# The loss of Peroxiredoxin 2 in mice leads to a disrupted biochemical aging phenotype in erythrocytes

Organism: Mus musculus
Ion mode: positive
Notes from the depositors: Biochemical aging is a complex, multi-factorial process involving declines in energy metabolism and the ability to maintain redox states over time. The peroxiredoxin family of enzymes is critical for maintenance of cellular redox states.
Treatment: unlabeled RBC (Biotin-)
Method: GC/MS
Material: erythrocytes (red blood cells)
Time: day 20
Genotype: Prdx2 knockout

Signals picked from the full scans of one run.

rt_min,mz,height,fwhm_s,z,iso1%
16.90,197.2,9.2e4,4,-,-
16.90,253.1,7.8e4,1,-,-
16.90,189.4,6.3e4,4,-,-
16.91,264.8,8.5e4,3,-,-
16.91,210.1,7.7e4,1,-,-
16.91,415.3,9.1e4,1,-,-
16.91,194.1,6.9e4,6,-,-
16.91,357.2,6.6e4,2,-,-
16.92,431.1,7.2e4,3,-,-
16.92,55.1,6.7e4,4,-,-
16.93,343.1,1.5e5,2,-,-
16.93,96.8,6.7e4,2,-,-
16.93,266.4,7.2e4,3,-,-
16.93,401.0,7.1e4,1,-,-
16.93,278.9,6.5e4,2,-,-
16.93,340.3,9.7e4,4,-,-
16.93,80.8,7.6e4,2,-,-
16.94,249.1,9.7e4,5,-,-
16.95,204.7,1.1e5,3,-,-
16.95,134.5,8.3e4,3,-,-
16.95,280.3,1.3e5,2,-,-
16.95,119.3,8.7e4,2,-,-
16.96,325.0,1.9e5,3,-,-
16.96,315.2,8.1e4,1,-,-
16.96,339.3,6.4e4,4,-,-
16.97,96.7,9.2e4,2,-,-
16.97,250.1,6.3e4,4,-,-
16.97,313.1,7.9e4,1,-,-
16.97,210.1,6.9e4,4,-,-
16.98,326.1,1.3e5,7,-,-
16.98,72.5,2.2e5,1,-,-
16.98,429.2,1.5e5,8,-,-
16.98,327.8,9.1e4,1,-,-
16.98,219.1,6.9e4,2,-,-
16.98,401.1,6.4e4,2,-,-
16.98,223.1,6.4e4,1,-,-
16.99,204.2,1.0e5,2,-,-
17.00,85.2,7.3e4,1,-,-
17.00,328.3,7.0e4,1,-,-
17.00,339.0,6.9e4,3,-,-
17.00,279.2,9.0e4,6,-,-
17.00,96.5,8.3e4,2,-,-
17.01,295.3,7.4e4,3,-,-
17.01,222.2,6.8e4,2,-,-
17.01,192.1,1.3e5,7,-,-
17.01,285.2,6.3e4,1,-,-
17.02,280.4,1.8e5,2,-,-
17.02,205.4,1.8e5,4,-,-
17.02,343.2,1.0e5,4,-,-
17.02,221.9,8.7e4,2,-,-
17.02,179.1,6.4e4,3,-,-
17.03,340.6,2.2e5,2,-,-
17.03,189.1,9.6e4,1,-,-
17.03,430.9,7.1e4,2,-,-
17.03,119.0,9.5e4,8,-,-
17.03,97.0,6.8e4,2,-,-
17.04,133.9,8.1e4,4,-,-
17.04,220.7,9.8e4,2,-,-
17.04,431.3,9.7e4,2,-,-
17.04,194.2,9.2e4,1,-,-
17.05,265.1,1.5e5,1,-,-
17.06,149.1,9.5e4,5,-,-
17.06,339.9,9.3e4,1,-,-
17.07,428.7,8.7e4,2,-,-
17.07,163.1,6.8e4,1,-,-
17.07,430.1,6.6e4,2,-,-
17.07,103.0,6.3e4,2,-,-
17.08,385.0,6.4e4,1,1,28
17.08,132.9,1.8e5,4,-,-
17.09,206.0,2.7e5,2,-,-
17.09,328.2,8.5e4,3,1,21
17.09,415.3,6.5e4,2,-,-
17.10,72.1,1.3e5,1,-,-
17.10,205.5,1.9e5,3,-,-
17.10,279.6,9.6e4,3,-,-
17.10,197.1,8.5e4,5,-,-
17.11,219.0,1.0e5,1,-,-
17.11,87.1,7.1e4,2,-,-
17.11,342.1,2.2e5,12,-,-
17.11,220.8,1.7e5,2,-,-
17.11,77.2,7.3e4,4,-,-
17.11,328.0,6.3e4,3,-,-
17.13,55.2,6.9e4,1,-,-
17.13,323.0,6.3e4,2,-,-
17.13,343.1,1.4e5,10,-,-
17.13,72.2,1.4e5,3,-,-
17.14,135.2,1.3e5,2,-,-
17.14,248.7,7.2e4,2,-,-
17.14,253.1,1.0e5,2,-,-
17.14,415.0,8.8e4,4,-,-
17.14,325.3,8.4e4,1,-,-
17.15,311.1,7.3e4,3,-,-
17.15,96.9,6.6e4,3,-,-
17.15,134.8,7.1e4,2,-,-
17.16,117.1,8.0e4,4,-,-
17.16,145.7,7.6e4,3,-,-
17.17,204.7,1.6e5,4,-,-
17.17,340.3,8.4e4,2,-,-
17.17,120.9,6.9e4,1,-,-
17.18,219.1,7.1e4,2,-,-
17.18,190.1,7.2e4,3,-,-
17.18,178.6,6.3e4,1,-,-
17.18,71.8,8.4e4,2,-,-
17.19,134.9,8.1e4,1,-,-
17.20,325.2,1.4e5,2,-,-
17.20,430.2,1.1e5,2,-,-
17.20,132.2,8.3e4,1,-,-
17.20,222.3,6.8e4,1,-,-
17.20,145.2,9.8e4,2,-,-
17.20,59.1,9.7e4,4,-,-
17.20,117.1,9.1e4,1,-,-
17.20,249.2,8.9e4,3,-,-
17.20,251.0,7.0e4,1,-,-
17.20,339.1,6.6e4,3,-,-
17.21,96.0,2.6e5,3,-,-
17.21,146.2,8.7e4,6,-,-
17.22,206.2,3.0e5,4,-,-
17.22,340.6,2.0e5,1,-,-
17.22,343.2,9.3e4,2,-,-
17.22,356.1,9.0e4,2,-,-
17.22,295.2,6.6e4,1,-,-
17.22,429.8,6.6e4,3,-,-
17.23,96.4,1.2e5,2,-,-
17.23,252.9,6.7e4,2,-,-
17.24,205.9,2.4e5,2,-,-
17.24,205.2,1.3e5,10,-,-
17.24,103.0,7.9e4,4,-,-
17.24,284.0,6.5e4,2,-,-
17.24,119.0,8.7e4,6,-,-
17.24,266.2,7.9e4,9,-,-
17.24,77.0,7.4e4,1,-,-
17.25,72.2,1.2e5,4,-,-
17.25,131.0,7.8e4,4,-,-
17.25,340.5,1.1e5,1,-,-
17.25,313.1,6.9e4,2,-,-
17.25,129.1,7.9e4,3,-,-
17.26,326.1,8.1e4,3,-,-
17.26,327.9,6.6e4,2,-,-
17.26,267.4,7.2e4,2,-,-
17.27,357.1,8.5e4,1,-,-
17.27,95.2,8.8e4,1,-,-
17.27,203.8,6.4e4,4,-,-
17.27,132.4,1.1e5,2,-,-
17.27,399.0,8.6e4,1,-,-
17.27,210.3,6.3e4,2,-,-
17.28,429.1,1.6e5,11,-,-
17.28,328.2,6.8e4,2,-,-
17.28,239.1,6.4e4,5,-,-
17.29,177.0,1.3e5,2,-,-
17.29,134.3,7.1e4,2,-,-
17.30,117.1,6.2e4,2,-,-
17.30,206.0,2.2e5,3,-,-
17.30,401.0,8.6e4,2,-,-
17.30,163.0,7.2e4,6,-,-
17.30,223.0,6.3e4,1,-,-
17.31,430.2,6.9e4,5,-,-
17.32,195.1,8.1e4,2,-,-
17.32,146.5,1.3e5,1,-,-
17.32,58.9,8.1e4,3,-,-
17.32,249.1,9.7e4,3,-,-
17.33,326.3,8.1e4,3,-,-
17.33,135.1,1.1e5,10,-,-
17.33,197.1,7.2e4,3,-,-
17.33,503.3,6.6e4,2,-,-
17.34,279.7,1.2e5,2,-,-
17.34,220.7,7.4e4,1,-,-
17.34,189.9,7.2e4,2,-,-
17.35,205.9,1.6e5,2,-,-
17.35,96.7,1.0e5,3,-,-
17.35,251.1,7.6e4,2,-,-
17.35,210.2,7.3e4,4,-,-
17.35,280.5,2.0e5,1,-,-
17.35,132.3,9.4e4,2,-,-
17.35,340.1,8.8e4,6,-,-
17.36,72.4,1.9e5,4,-,-
17.37,146.6,2.5e5,1,-,-
17.37,190.5,8.7e4,3,-,-
17.38,65.9,6.9e4,2,-,-
17.38,430.2,9.5e4,5,-,-
17.38,429.4,8.8e4,2,-,-
17.38,431.2,7.9e4,2,-,-
17.39,202.8,6.3e4,4,-,-
17.39,117.0,6.2e4,2,-,-
17.39,145.1,7.2e4,3,-,-
17.40,59.1,1.2e5,1,-,-
17.40,297.1,8.4e4,1,-,-
17.40,269.0,6.9e4,3,1,27
17.40,356.2,1.4e5,3,-,-
17.40,179.1,7.7e4,2,-,-
17.41,280.5,1.2e5,1,-,-
17.41,310.8,7.3e4,2,-,-
17.41,311.4,2.3e5,2,1,23
17.41,203.3,8.1e4,3,-,-
17.41,312.2,7.1e4,3,-,-
17.42,340.5,1.3e5,2,-,-
17.42,222.2,8.3e4,2,-,-
17.42,204.3,8.2e4,4,-,-
17.42,129.2,8.0e4,2,-,-
17.42,131.3,8.4e4,2,-,-
17.42,119.0,7.6e4,3,-,-
17.42,146.0,6.9e4,2,-,-
17.43,343.1,1.4e5,4,-,-
17.43,148.2,1.3e5,6,-,-
17.43,57.2,6.6e4,5,-,-
17.43,326.0,9.5e4,5,-,-
17.44,265.3,1.5e5,4,-,-
17.44,195.2,7.2e4,3,-,-
17.44,134.2,7.2e4,5,-,-
17.44,77.0,7.2e4,3,-,-
17.44,339.7,6.2e4,1,-,-
17.45,326.3,7.6e4,2,-,-
17.45,132.3,7.4e4,2,-,-
17.45,355.1,1.6e5,17,-,-
17.45,219.1,9.2e4,1,-,-
17.45,339.1,8.8e4,3,-,-
17.45,176.3,6.3e4,1,-,-
17.45,194.1,7.2e4,4,-,-
17.45,414.8,6.8e4,2,-,-
17.46,264.8,1.3e5,3,-,-
17.46,149.1,1.1e5,4,-,-
17.46,223.1,7.9e4,3,-,-
17.46,279.1,8.9e4,2,-,-
17.47,203.1,6.9e4,4,-,-
17.47,57.1,6.9e4,3,-,-
17.47,205.0,1.3e5,2,-,-
17.47,103.0,6.5e4,6,-,-
17.47,329.1,7.1e4,1,-,-
17.49,280.3,1.7e5,1,-,-
17.49,251.0,8.0e4,2,-,-
17.49,134.7,7.8e4,3,-,-
17.49,221.6,6.7e4,1,-,-
17.50,204.4,1.1e5,2,-,-
17.50,97.3,6.4e4,2,-,-
17.50,121.1,6.2e4,1,-,-
17.51,205.4,2.4e5,1,-,-
17.51,269.2,6.7e4,1,-,-
17.51,357.1,7.1e4,1,-,-
17.52,219.2,6.4e4,4,-,-
17.52,367.1,6.4e4,3,-,-
17.54,340.3,1.4e5,1,-,-
17.54,197.2,8.9e4,2,-,-
17.54,269.2,7.0e4,1,-,-
17.54,280.3,1.3e5,3,-,-
17.54,401.1,8.4e4,4,-,-
17.54,430.9,6.9e4,1,-,-
17.54,430.1,6.9e4,1,-,-
17.55,205.1,1.9e5,5,-,-
17.55,117.1,9.5e4,2,-,-
17.55,239.0,8.0e4,2,-,-
17.56,146.2,1.6e5,2,-,-
17.56,80.9,7.9e4,1,-,-
17.57,253.0,7.2e4,3,-,-
17.57,278.7,6.4e4,1,-,-
17.58,328.1,6.9e4,4,-,-
17.58,67.1,6.4e4,2,-,-
17.59,190.4,9.8e4,2,-,-
17.59,354.4,7.8e4,1,-,-
17.60,131.1,8.5e4,1,-,-
17.60,162.9,7.4e4,1,-,-
17.60,489.2,6.8e4,2,-,-
17.60,221.2,2.1e5,3,-,-
17.60,95.7,1.2e5,2,-,-
17.60,339.3,8.9e4,1,-,-
17.60,203.0,6.3e4,2,-,-
17.61,96.8,7.0e4,4,-,-
17.61,189.0,6.6e4,2,-,-
17.61,149.1,8.6e4,4,-,-
17.61,120.0,6.5e4,1,-,-
17.61,164.8,6.3e4,3,-,-
17.62,267.1,2.0e5,7,-,-
17.62,253.2,6.8e4,5,-,-
17.62,284.0,6.4e4,1,-,-
17.62,340.6,2.0e5,3,-,-
17.63,266.2,1.1e5,2,-,-
17.63,219.1,7.0e4,2,-,-
17.63,222.1,6.6e4,4,-,-
17.64,367.3,8.3e4,1,1,39
17.64,268.2,8.1e4,6,-,-
17.64,118.0,7.4e4,2,-,-
17.64,280.4,1.6e5,2,-,-
17.64,249.1,1.1e5,1,-,-
17.64,279.2,7.8e4,5,-,-
17.64,329.1,7.7e4,1,-,-
17.64,67.0,6.9e4,2,-,-
17.64,82.1,8.2e4,2,-,-
17.64,204.2,7.9e4,1,-,-
17.65,146.6,2.4e5,4,-,-
17.65,279.8,6.6e4,4,-,-
17.66,269.2,6.7e4,3,-,-
17.66,251.1,6.6e4,4,-,-
17.66,103.0,7.0e4,3,-,-
17.66,190.5,1.5e5,2,-,-
17.66,95.2,6.6e4,3,-,-
17.66,223.2,6.5e4,4,-,-
17.67,415.1,1.2e5,4,-,-
17.67,57.1,7.0e4,7,-,-
17.68,340.3,1.2e5,2,-,-
17.68,311.1,6.9e4,2,-,-
17.68,78.1,7.4e4,2,-,-
17.68,71.2,7.2e4,10,-,-
17.68,97.2,6.3e4,2,-,-
17.69,95.6,1.1e5,2,-,-
17.69,163.2,6.7e4,3,-,-
17.69,324.4,6.6e4,1,-,-
17.70,131.1,8.5e4,3,-,-
17.70,266.0,6.4e4,3,-,-
17.71,266.6,1.1e5,2,-,-
17.71,197.2,1.0e5,5,-,-
17.71,132.8,1.2e5,1,-,-
17.71,162.8,7.3e4,1,-,-
17.72,220.9,1.4e5,1,-,-
17.72,134.2,6.3e4,2,-,-
17.72,264.7,8.4e4,3,-,-
17.72,357.1,6.7e4,1,-,-
17.73,145.1,9.8e4,1,-,-
17.73,195.1,7.9e4,1,-,-
17.73,96.9,7.5e4,1,-,-
17.73,189.3,7.2e4,1,-,-
17.73,77.0,6.3e4,2,-,-
17.73,280.2,1.2e5,3,-,-
17.73,146.2,7.6e4,2,-,-
17.74,356.2,7.6e4,3,-,-
17.74,253.1,6.5e4,3,-,-
17.74,203.8,6.5e4,2,-,-
17.74,75.1,2.0e5,6,-,-
17.74,265.1,1.5e5,9,-,-
17.74,149.0,7.6e4,2,-,-
17.75,176.7,1.0e5,1,-,-
17.75,115.0,9.9e4,2,-,-
17.76,429.1,1.8e5,7,-,-
17.76,355.1,2.0e5,1,-,-
17.76,96.4,1.3e5,1,-,-
17.77,325.0,2.3e5,3,-,-
17.77,280.5,1.4e5,2,-,-
17.77,326.1,1.0e5,1,-,-
17.77,340.5,1.6e5,5,-,-
17.77,134.2,6.4e4,2,-,-
17.78,177.1,1.1e5,2,-,-
17.78,354.8,9.7e4,2,-,-
17.78,204.8,8.7e4,2,-,-
17.78,117.1,6.4e4,3,-,-
17.78,428.6,6.9e4,4,-,-
17.78,116.6,6.8e4,2,-,-
17.78,340.0,6.5e4,3,-,-
17.79,160.8,7.1e4,2,-,-
17.79,205.4,1.8e5,3,-,-
17.79,204.4,8.5e4,2,-,-
17.79,131.2,8.4e4,2,-,-
17.79,188.8,6.8e4,3,-,-
17.79,284.2,6.8e4,3,-,-
17.79,146.2,1.2e5,2,-,-
17.80,295.1,6.5e4,2,-,-
17.80,430.1,9.2e4,4,-,-
17.81,69.0,7.4e4,3,-,-
17.81,179.1,6.4e4,1,-,-
17.81,328.0,9.7e4,3,-,-
17.81,266.1,8.2e4,3,-,-
17.81,103.0,8.0e4,5,-,-
17.81,238.9,6.4e4,1,-,-
17.82,72.3,2.9e5,3,-,-
17.82,343.1,1.5e5,7,1,26
17.82,177.2,1.1e5,1,-,-
17.82,239.2,7.5e4,2,-,-
17.82,285.3,6.2e4,2,-,-
17.82,146.7,2.4e5,1,-,-
17.83,265.5,8.0e4,2,-,-
17.83,327.5,8.9e4,2,-,-
17.83,203.2,7.3e4,5,-,-
17.83,81.1,6.4e4,2,-,-
17.83,210.1,8.7e4,3,-,-
17.83,77.0,7.4e4,1,-,-
17.83,204.8,6.3e4,3,-,-
17.84,195.2,8.2e4,1,-,-
17.84,134.8,9.2e4,2,-,-
17.85,97.0,7.7e4,3,-,-
17.85,340.0,8.9e4,3,-,-
17.85,219.2,7.1e4,2,-,-
17.86,250.9,9.8e4,1,-,-
17.86,118.9,9.0e4,2,-,-
17.86,367.4,6.4e4,1,-,-
17.86,162.9,1.0e5,2,-,-
17.86,177.1,9.5e4,3,-,-
17.87,72.0,1.3e5,1,-,-
17.87,354.7,9.3e4,1,-,-
17.87,117.0,8.0e4,1,-,-
17.88,132.5,1.1e5,2,-,-
17.88,204.8,1.1e5,6,-,-
17.88,250.4,8.2e4,1,-,-
17.88,149.1,7.1e4,3,-,-
17.88,223.2,7.0e4,5,-,-
17.89,340.3,1.3e5,3,-,-
17.89,326.0,1.0e5,4,-,-
17.89,194.1,7.8e4,3,-,-
17.89,95.2,6.6e4,2,-,-
17.89,279.6,6.4e4,3,-,-
17.91,192.1,1.5e5,1,-,-
17.91,503.1,6.7e4,1,-,-
17.91,179.1,9.2e4,2,-,-
17.92,356.1,8.2e4,1,-,-
17.92,415.1,1.0e5,5,1,37
